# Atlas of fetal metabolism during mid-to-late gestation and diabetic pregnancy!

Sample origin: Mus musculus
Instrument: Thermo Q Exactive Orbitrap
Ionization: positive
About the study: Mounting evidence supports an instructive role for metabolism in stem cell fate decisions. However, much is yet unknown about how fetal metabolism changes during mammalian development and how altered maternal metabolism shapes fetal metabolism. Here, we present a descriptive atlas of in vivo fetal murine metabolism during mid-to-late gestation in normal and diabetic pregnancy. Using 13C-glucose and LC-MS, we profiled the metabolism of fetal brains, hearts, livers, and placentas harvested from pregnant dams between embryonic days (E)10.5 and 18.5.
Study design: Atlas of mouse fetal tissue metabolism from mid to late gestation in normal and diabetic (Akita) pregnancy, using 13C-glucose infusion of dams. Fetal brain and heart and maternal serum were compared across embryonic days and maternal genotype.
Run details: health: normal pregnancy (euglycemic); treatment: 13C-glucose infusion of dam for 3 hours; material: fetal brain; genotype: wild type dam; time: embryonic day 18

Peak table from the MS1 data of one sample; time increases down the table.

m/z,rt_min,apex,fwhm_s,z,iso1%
218.1377,2.02,9.0e4,22,-,-
186.1117,2.02,7.8e4,19,-,-
283.2255,2.02,7.1e4,22,-,-
156.1014,2.02,6.5e4,29,-,-
141.0904,2.02,6.1e4,31,-,-
169.0852,2.02,5.6e4,16,-,-
194.1168,2.08,1.5e5,318,-,-
282.3231,2.08,1.4e5,29,-,-
383.3250,2.08,1.1e5,41,-,-
172.0961,2.08,5.5e4,29,-,-
260.1846,2.13,1.4e5,26,1,23
125.0706,2.13,1.1e5,38,-,-
381.2959,2.13,8.5e4,19,-,-
154.9895,2.13,6.7e4,13,-,-
222.0516,2.18,1.5e5,22,-,-
151.0959,2.18,1.4e5,32,-,-
168.1224,2.18,1.1e5,26,-,-
180.0647,2.18,5.3e4,38,-,-
212.0117,2.18,5.0e4,19,-,-
353.2648,2.18,3.6e4,16,-,-
102.0913,2.18,2.9e4,163,-,-
159.1010,2.18,2.8e4,26,-,-
401.2459,2.18,2.8e4,26,-,-
130.0859,2.24,1.0e5,35,-,-
190.0491,2.24,6.3e4,64,-,-
173.1279,2.24,4.3e4,19,-,-
216.0657,2.24,3.4e4,87,-,-
128.9531,2.24,3.4e4,84,-,-
127.0862,2.24,2.6e4,26,-,-
212.0785,2.24,2.6e4,26,-,-
141.1129,2.24,2.3e4,74,-,-
208.1536,2.29,1.6e5,32,-,-
152.0467,2.29,1.1e5,119,-,-
86.0603,2.29,8.4e4,64,-,-
174.0214,2.29,4.7e4,38,-,-
327.0065,2.29,4.3e4,131,-,-
134.0807,2.29,4.0e4,35,-,-
579.3665,2.29,3.8e4,19,-,-
445.1628,2.34,1.2e5,64,-,-
509.1823,2.34,6.9e4,35,1,24
213.0935,2.34,6.4e4,55,-,-
256.0578,2.34,6.1e4,84,-,-
100.0758,2.34,6.1e4,45,-,-
155.0809,2.34,3.8e4,42,-,-
212.1766,2.34,3.1e4,42,-,-
166.9743,2.34,1.9e4,64,-,-
207.1234,2.40,3.2e4,138,-,-
233.1487,2.40,2.9e4,42,-,-
120.0554,2.40,2.0e4,19,-,-
339.6196,2.40,2.0e4,74,-,-
214.2520,2.40,1.8e4,29,-,-
296.0974,2.40,1.7e4,26,-,-
212.1149,2.45,3.3e4,19,-,-
212.0324,2.45,2.5e4,77,-,-
194.0975,2.45,1.6e4,42,-,-
154.0856,2.45,1.4e4,51,-,-
141.1017,2.45,1.3e4,16,-,-
476.1651,2.51,7.4e4,32,1,19
176.0369,2.51,5.4e4,48,-,-
161.0915,2.51,4.5e4,45,-,-
102.0550,2.51,4.0e4,61,-,-
146.0594,2.51,2.3e4,23,-,-
123.0617,2.51,1.6e4,16,-,-
160.0962,2.56,1.2e5,64,1,9
404.3252,2.56,4.1e4,16,-,-
124.0521,2.56,4.0e4,26,-,-
81.0450,2.56,1.5e4,109,-,-
123.0400,2.61,8.2e4,23,-,-
150.0578,2.61,6.9e4,35,-,-
127.0499,2.61,6.1e4,35,-,-
123.0585,2.61,5.2e4,16,-,-
243.0964,2.61,5.1e4,35,-,-
154.0492,2.61,5.1e4,29,-,-
265.0784,2.61,3.4e4,39,-,-
123.0192,2.61,3.3e4,23,-,-
154.0969,2.61,1.3e4,26,-,-
123.0597,2.67,3.5e4,26,-,-
145.0966,2.67,3.0e4,42,-,-
203.1827,2.67,2.9e4,115,-,-
123.0713,2.67,2.8e4,19,-,-
262.0229,2.67,2.1e4,38,-,-
175.0470,2.67,1.7e4,23,-,-
287.0600,2.67,1.7e4,23,-,-
159.0758,2.67,1.4e4,106,-,-
171.0877,2.67,1.3e4,16,-,-
209.0681,2.72,6.7e4,87,-,-
461.1790,2.72,1.4e4,23,-,-
282.1184,2.72,1.4e4,29,-,-
234.1326,2.77,8.3e4,77,1,12
189.1227,2.77,4.6e4,77,-,-
147.0759,2.77,4.2e4,32,-,-
170.0918,2.77,3.5e4,42,-,-
233.0913,2.77,2.2e4,42,-,-
261.1432,2.77,1.5e4,58,-,-
168.9454,2.77,1.2e4,26,-,-
104.0424,2.77,1.1e4,29,-,-
271.0735,2.77,1.0e4,22,-,-
193.0941,2.83,1.5e5,90,-,-
304.2985,2.83,3.3e4,42,-,-
252.0475,2.83,2.9e4,84,-,-
159.0135,2.83,2.8e4,22,-,-
244.1533,2.83,1.8e4,61,-,-
252.1080,2.83,1.5e4,26,-,-
115.0501,2.88,4.2e4,26,-,-
269.1594,2.88,1.6e4,48,-,-
266.1375,2.88,1.5e4,45,-,-
280.1278,2.88,1.0e4,22,-,-
227.1994,2.88,1.0e4,52,-,-
216.1588,2.88,9.4e3,25,-,-
219.1331,2.94,5.5e4,45,-,-
143.0810,2.94,2.4e4,144,-,-
247.1280,2.94,1.4e4,22,-,-
180.0438,2.94,1.0e4,42,-,-
168.0649,2.99,7.8e4,29,-,-
212.0731,2.99,3.8e4,26,-,-
164.0369,2.99,3.8e4,42,-,-
212.1087,2.99,3.3e4,32,-,-
260.1594,2.99,2.7e4,51,-,-
309.3249,2.99,2.4e4,52,-,-
240.1010,2.99,2.3e4,45,-,-
308.0832,2.99,2.1e4,29,-,-
136.0752,2.99,1.4e4,58,-,-
109.0317,2.99,1.2e4,19,-,-
150.0544,2.99,1.2e4,29,-,-
117.0657,2.99,1.1e4,68,-,-
286.1019,3.04,9.8e4,39,1,16
169.0602,3.04,9.5e4,45,-,-
462.1496,3.04,5.4e4,29,-,-
154.0604,3.04,3.6e4,42,-,-
229.0810,3.04,2.5e4,35,-,-
181.0522,3.04,2.1e4,32,-,-
113.0708,3.04,2.1e4,42,-,-
117.0545,3.04,1.5e4,32,-,-
273.0443,3.04,1.5e4,22,-,-
193.0011,3.04,1.4e4,71,-,-
232.1654,3.04,1.3e4,22,-,-
185.1530,3.04,1.0e4,42,-,-
312.1287,3.09,1.0e5,42,-,-
206.0804,3.09,1.0e5,35,1,12
220.0301,3.09,4.5e4,35,-,-
178.0525,3.09,4.5e4,55,-,-
305.0842,3.09,3.0e4,39,-,-
232.1163,3.09,2.3e4,48,-,-
251.0625,3.09,1.4e4,16,-,-
225.0893,3.09,1.2e4,32,-,-
217.1175,3.15,5.3e4,64,-,-
223.1069,3.15,2.1e4,35,-,-
212.1136,3.15,2.0e4,25,-,-
227.2108,3.15,1.5e4,144,-,-
232.1413,3.15,1.5e4,42,-,-
334.1104,3.15,1.4e4,26,-,-
192.1667,3.15,1.4e4,89,-,-
275.0897,3.15,1.3e4,55,-,-
170.0805,3.15,1.3e4,74,-,-
412.2033,3.15,1.3e4,26,-,-
386.1650,3.15,1.2e4,32,-,-
112.0756,3.15,8.9e3,45,-,-
258.0726,3.20,1.5e5,42,-,-
453.1855,3.20,1.4e5,42,1,21
220.1082,3.20,9.7e4,42,-,-
224.0906,3.20,4.4e4,48,-,-
220.2029,3.20,3.0e4,29,-,-
377.1438,3.20,3.0e4,45,-,-
475.1673,3.20,1.6e4,29,-,-
241.0921,3.20,1.5e4,26,-,-
273.1432,3.20,1.3e4,48,-,-
197.1529,3.20,1.2e4,32,-,-
241.0849,3.20,1.0e4,45,-,-
353.2053,3.20,9.1e3,23,-,-
246.1132,3.25,9.0e4,48,-,-
113.0345,3.25,4.6e4,45,-,-
220.1346,3.25,2.8e4,48,-,-
254.1009,3.25,2.3e4,48,-,-
245.1172,3.25,2.1e4,42,-,-
180.0868,3.25,2.0e4,61,-,-
227.1015,3.25,1.9e4,99,-,-
223.1242,3.25,1.5e4,48,-,-
416.0260,3.25,1.5e4,87,-,-
164.0911,3.25,1.5e4,39,-,-
122.0598,3.25,1.2e4,90,-,-
265.1745,3.25,1.2e4,29,-,-
244.2259,3.25,1.1e4,35,-,-
221.1147,3.31,5.3e4,52,-,-
150.1119,3.31,3.0e4,61,-,-
281.2936,3.31,1.8e4,61,-,-
415.2092,3.31,1.6e4,96,-,-
405.1975,3.31,1.5e4,109,-,-
316.1489,3.31,1.5e4,48,-,-
289.1380,3.31,1.4e4,35,-,-
313.1328,3.31,1.3e4,32,-,-
220.3771,3.31,1.3e4,29,-,-
447.3446,3.31,1.2e4,55,-,-
231.1231,3.31,1.1e4,51,-,-
330.2008,3.31,1.1e4,26,-,-
220.1495,3.36,9.7e4,26,-,-
220.1624,3.36,3.1e4,32,-,-
215.1018,3.36,1.8e4,125,-,-
156.9978,3.36,1.5e4,16,-,-
277.0936,3.36,1.2e4,29,-,-
260.0707,3.36,1.1e4,29,-,-
